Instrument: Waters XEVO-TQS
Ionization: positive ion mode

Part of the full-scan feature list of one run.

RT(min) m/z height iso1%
0.60 139.095 2.2e6 -
0.62 116.373 3.6e6 -
0.62 124.246 3.2e6 -
0.64 161.305 4.3e6 -
0.64 198.492 3.3e6 -
0.64 182.875 2.9e6 -
0.64 116.181 2.7e6 -
0.64 144.024 2.4e6 -
0.64 256.673 2.1e6 -
0.65 56.080 2.8e6 -
0.65 148.440 2.7e6 -
0.65 85.267 2.3e6 -
0.67 278.946 4.0e6 -
0.67 113.109 3.2e6 -
0.67 113.045 3.0e6 -
0.67 185.051 2.7e6 -
0.67 170.970 2.3e6 -
0.67 115.477 2.1e6 -
0.67 112.597 2.0e6 -
0.69 55.952 2.4e6 -
0.69 131.607 2.3e6 -
0.69 184.347 2.3e6 -
0.69 144.536 2.2e6 -
0.69 139.159 2.0e6 -
0.69 165.401 1.8e6 -
0.70 99.924 3.3e6 -
0.70 279.266 2.3e6 -
0.72 278.498 3.3e6 -
0.72 143.255 2.7e6 -
0.72 131.671 2.6e6 -
0.72 96.980 2.0e6 -
0.74 130.646 3.8e6 -
0.74 143.576 2.9e6 -
0.74 130.518 2.9e6 -
0.74 131.927 2.7e6 -
0.74 159.769 2.7e6 -
0.74 111.381 2.5e6 -
0.74 142.359 2.2e6 -
0.74 177.754 2.1e6 -
0.74 180.314 2.0e6 -
